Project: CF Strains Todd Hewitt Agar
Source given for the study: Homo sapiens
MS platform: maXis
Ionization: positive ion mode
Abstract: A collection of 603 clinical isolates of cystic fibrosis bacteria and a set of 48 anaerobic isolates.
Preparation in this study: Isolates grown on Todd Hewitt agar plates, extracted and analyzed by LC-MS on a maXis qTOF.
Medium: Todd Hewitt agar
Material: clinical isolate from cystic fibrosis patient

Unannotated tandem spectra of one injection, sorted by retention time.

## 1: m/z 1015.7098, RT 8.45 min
230.1132 48
242.8662 38
332.8477 42
350.3127 45
353.2135 40
353.2770 40
354.0770 48
355.2451 37
370.8076 40
381.1339 40
519.2577 59
520.2593 42
568.1909 42
589.4780 39
672.3414 59
685.2532 37
685.4363 999
685.5052 91
686.4380 511
687.4379 120
885.2960 39
1013.2828 37

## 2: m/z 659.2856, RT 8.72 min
97.1047 121
147.1139 135
161.1306 109
162.9120 105
176.1067 156
182.0843 119
199.0674 140
228.1153 129
269.1170 109
269.1463 117
307.1101 117
309.1420 117
439.2095 166
480.9614 111
495.1552 105
495.2634 999
495.3558 146
497.2674 115
551.3323 367
582.2415 131
607.3884 562
659.2869 948

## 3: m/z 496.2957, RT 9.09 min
121.0987 201
136.0624 132
161.1282 121
208.8675 142
211.1317 129
213.0483 114
242.8479 165
247.1418 181
255.1562 139
256.8420 126
264.0506 139
289.1547 142
298.2748 106
298.3401 106
352.1611 126
369.3593 108
412.0594 119
449.2958 108
461.3126 106
468.3889 124
493.2155 106
496.2913 999

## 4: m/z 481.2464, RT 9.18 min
121.0636 58
132.1031 72
162.0504 65
163.0591 59
184.8875 57
189.1611 72
202.8974 57
216.9188 66
235.0488 72
254.0679 58
254.2106 75
272.9986 62
277.1032 80
289.0835 59
325.3145 73
353.0716 58
372.3712 65
381.3008 58
425.1797 103
426.1766 89
479.3235 58
481.2443 999

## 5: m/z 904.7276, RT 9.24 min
87.0463 112
131.1725 120
176.8250 116
193.0110 140
233.1844 104
241.1026 122
242.2835 999
243.2857 385
247.1229 128
271.1493 158
407.0063 116
407.2631 106
445.7293 102
446.7162 108
460.3521 110
478.2579 106
551.3210 120
580.5927 132
607.3864 150
663.4509 161
902.1266 104
904.7404 201

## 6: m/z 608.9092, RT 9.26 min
87.0463 999
88.0507 351
117.0875 358
134.0155 427
145.0847 689
165.9223 365
167.0663 331
177.1106 407
203.1284 455
229.1403 365
242.8539 482
270.2139 338
322.0456 407
461.2098 372
463.4025 358
467.2198 441
474.9465 331
475.2845 338
515.3191 338
531.3088 372
553.2831 386
607.3672 503

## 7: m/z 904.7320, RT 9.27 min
76.0083 119
157.1234 99
165.1269 96
239.1322 89
241.0543 99
241.2210 125
242.1419 133
242.1667 120
242.2069 101
242.2853 999
243.1173 101
243.2882 579
246.1332 85
349.0230 105
428.9512 119
503.4127 91
566.9172 94
607.3818 279
608.4275 113
663.4470 324
664.4459 84
685.4371 113

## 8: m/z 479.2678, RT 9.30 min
119.8484 84
147.1911 156
158.9628 109
163.0516 142
191.1403 137
213.1672 94
223.1259 80
233.2360 131
257.8560 119
335.1222 100
337.1085 103
337.1340 47
381.2001 62
390.1323 88
390.9926 47
405.2597 62
410.9059 107
418.3540 94
443.4743 59
460.3949 100
473.4878 51
479.2673 999

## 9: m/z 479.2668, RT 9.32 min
132.1008 101
139.0794 89
182.1889 66
199.1319 64
222.1233 61
228.1484 89
280.9519 61
283.0985 51
303.0729 76
315.1019 74
342.3369 101
369.2056 48
371.2329 56
380.7771 84
403.3250 69
405.2476 81
419.3222 71
420.2345 58
423.3251 61
438.2858 63
477.3423 66
479.2661 999

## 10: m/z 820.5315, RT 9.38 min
153.1027 160
157.0831 669
161.0246 170
162.0552 132
162.9145 190
244.9308 132
246.2081 142
293.2082 157
365.2628 157
429.1571 140
431.7720 155
480.1683 147
488.8233 170
527.3708 145
663.4692 142
664.4313 132
682.9709 140
685.4290 999
686.4398 327
686.5048 233
687.4359 332
753.3017 150

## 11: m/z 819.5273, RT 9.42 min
115.0787 110
143.1887 157
156.1218 97
157.0838 533
158.0669 131
158.0869 110
188.0693 108
200.1237 122
201.8654 108
342.7679 111
423.8903 97
438.8817 90
493.7413 108
551.5084 139
584.6047 102
664.4587 108
679.4696 91
685.4341 999
686.4398 528
686.5056 111
687.4431 300
752.4954 93

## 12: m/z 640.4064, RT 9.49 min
87.0455 288
88.0450 149
145.0906 169
157.1183 151
166.0759 146
177.1263 164
203.1286 399
229.1402 156
233.1842 161
249.1445 192
258.1559 166
262.1649 169
284.8080 169
300.8032 164
347.7909 159
371.1828 154
404.7793 169
417.2467 184
419.2461 166
559.8674 174
636.6027 146
640.4073 999

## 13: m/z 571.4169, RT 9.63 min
84.0804 87
98.9311 96
100.0196 75
133.0829 224
134.0939 85
157.9044 76
205.1179 79
242.8478 73
247.2042 83
261.0934 76
286.8201 78
294.2236 75
295.2235 80
310.1881 80
377.2168 78
455.2354 85
459.2549 212
568.4662 80
569.3578 96
569.3964 113
569.5746 138
571.4165 999

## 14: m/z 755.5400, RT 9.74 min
117.0904 868
175.1328 349
186.1239 999
212.1555 322
215.1472 317
234.1751 502
253.0678 328
268.8204 306
291.2152 633
292.2220 410
300.7622 344
301.2450 333
371.1603 328
371.2369 349
445.2889 322
534.3468 322
592.2571 311
605.4159 382
664.4427 475
752.5422 420
753.5204 317
755.5402 546

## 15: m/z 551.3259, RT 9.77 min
86.0956 54
87.1038 52
113.0595 55
176.0634 42
195.1019 40
197.1872 48
211.9789 45
224.9380 45
311.2920 55
313.2046 44
340.6766 43
364.1658 40
397.2321 40
475.4148 43
476.9808 51
490.3851 47
498.2568 42
509.2778 45
547.3237 42
548.3101 45
548.4410 41
551.3253 999

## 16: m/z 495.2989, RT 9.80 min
115.0722 76
127.0011 82
133.9397 73
149.1367 85
181.0826 66
184.8877 104
199.1349 58
221.1734 58
245.0587 66
277.0804 62
295.0461 67
301.1520 72
305.2157 61
311.3062 68
338.2302 68
343.1359 64
355.8791 62
454.3116 62
469.3187 61
492.4136 61
493.5556 66
495.3007 999

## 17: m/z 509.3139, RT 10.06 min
89.0364 131
130.0751 105
132.1007 89
133.0851 108
155.0842 105
184.8874 99
194.1227 92
205.9042 106
227.1974 131
264.1763 122
271.2625 110
284.8145 87
287.8476 128
311.2987 85
329.0002 114
415.8000 85
425.3314 94
456.3342 96
467.2101 98
486.3122 121
493.1619 89
509.3120 999

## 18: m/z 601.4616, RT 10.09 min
87.0443 151
107.9689 160
135.0045 139
166.0912 121
176.0666 128
178.1596 139
205.1945 132
209.0740 123
223.0959 128
301.3240 149
306.2579 142
314.3787 123
345.2448 139
359.3671 123
369.3008 135
415.9904 153
431.2802 142
439.3265 151
455.3536 130
467.2143 172
599.5474 244
601.4626 999

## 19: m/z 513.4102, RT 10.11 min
86.0974 100
95.0879 83
132.1168 97
133.0851 96
162.0554 80
220.1779 74
247.1259 84
284.2569 96
290.8301 74
344.7834 83
345.1638 128
348.9857 81
368.3542 86
401.2254 236
422.4665 89
457.2904 114
457.3711 75
459.9894 75
497.4579 103
511.3751 100
511.5944 75
513.4128 999

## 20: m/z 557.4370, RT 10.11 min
107.0866 195
127.1511 157
131.0701 192
145.0978 139
153.1469 139
194.1837 160
216.1144 168
233.2358 163
284.8202 144
311.2987 173
329.2488 195
331.3370 163
401.2175 152
446.2707 168
457.2797 317
471.4048 170
515.3078 184
536.2137 141
554.3746 176
555.3721 205
555.4474 136
557.4395 999

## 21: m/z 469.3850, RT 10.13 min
115.0891 63
119.0857 63
135.1154 77
162.0503 69
194.9962 67
195.1378 69
199.1234 65
220.2281 90
239.1474 75
254.2390 88
285.8175 63
302.0077 80
310.8604 65
352.4032 69
383.2013 95
413.2340 85
431.8173 82
452.4146 93
466.4327 69
466.5320 73
467.3303 72
469.3864 999

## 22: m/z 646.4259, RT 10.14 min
86.0937 245
177.1131 228
177.1449 224
200.1177 257
206.1374 245
216.1699 257
235.1646 253
279.1852 245
282.2093 232
319.2227 277
331.2465 261
389.3196 269
411.1514 241
513.3456 241
554.3916 249
601.4793 261
623.4201 285
631.3571 236
643.4188 322
643.4781 294
643.5938 269
646.4233 999

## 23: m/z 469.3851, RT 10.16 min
61.9186 87
89.0608 110
167.0637 95
169.0481 87
172.1170 96
174.1153 82
175.1424 95
178.0934 108
190.9012 105
242.2842 82
273.1135 128
277.1462 88
285.2498 103
326.2689 95
335.1766 82
395.2769 101
422.0009 82
427.3798 124
433.4010 92
467.3324 88
467.3714 93
469.3822 999

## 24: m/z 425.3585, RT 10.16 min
86.0965 119
145.1013 162
147.1187 121
155.1387 107
170.1509 93
177.0920 114
185.0145 107
209.0799 147
216.8369 83
285.1089 119
286.2984 83
310.2474 119
312.3203 140
312.3800 90
324.3185 131
338.3431 93
357.1436 119
371.2098 145
383.2442 136
417.4638 143
423.2514 93
425.3606 999

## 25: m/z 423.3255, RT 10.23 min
121.0987 79
125.0961 83
149.0226 77
176.0620 65
184.8898 65
190.8931 85
203.0420 72
219.9216 68
236.9700 66
301.1726 85
362.2148 80
373.8538 77
377.2516 59
378.4147 68
383.9766 74
392.2675 60
393.2760 62
405.2399 74
407.2940 156
408.2896 79
409.3079 91
423.3252 999

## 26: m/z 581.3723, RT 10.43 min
132.9936 146
136.0137 160
136.9148 153
161.0778 146
175.0374 143
176.0673 163
187.1489 170
199.0957 143
238.1497 196
244.8409 151
283.2641 189
297.9763 148
313.2770 158
344.9021 158
366.7274 148
441.6597 165
497.2790 999
497.4675 146
498.2883 318
539.3283 559
559.3621 146
581.3723 263

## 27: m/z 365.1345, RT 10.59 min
109.0647 431
175.2112 495
183.2023 321
184.1696 339
264.1091 385
284.2945 568
305.1577 358
306.1649 550
327.7976 339
342.2604 522
344.8139 522
345.1536 403
347.1656 330
348.2332 257
349.3235 972
363.1580 999
365.1344 385

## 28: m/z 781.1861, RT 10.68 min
132.1031 164
150.0459 250
158.9603 170
197.0755 173
223.0618 288
255.1514 167
261.1704 354
285.0041 176
299.0609 300
300.0523 187
301.0552 193
355.0647 513
356.0905 164
360.0289 225
373.1121 207
401.7416 199
430.0886 187
431.0867 225
663.4476 268
777.5723 167
778.5776 213
781.1874 999

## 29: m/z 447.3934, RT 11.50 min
82.9432 135
102.0499 150
132.9913 189
158.9619 137
173.1307 128
175.0349 244
176.0832 139
177.0738 200
191.9109 133
232.1749 165
244.1789 159
245.0744 131
277.9581 128
319.2375 131
320.0515 126
333.1349 131
342.9778 126
385.0021 139
399.2366 200
444.3539 131
445.2401 999
445.2784 218

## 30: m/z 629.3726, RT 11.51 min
107.9671 85
116.0896 84
164.9255 81
176.0648 84
192.9561 88
204.0625 99
249.1086 84
341.0918 88
371.1570 107
384.7838 81
386.1984 88
443.8435 97
456.8493 91
465.1253 81
472.3040 82
496.2759 79
543.1421 88
550.8180 93
553.3403 85
613.4356 82
626.5078 82
629.3698 999
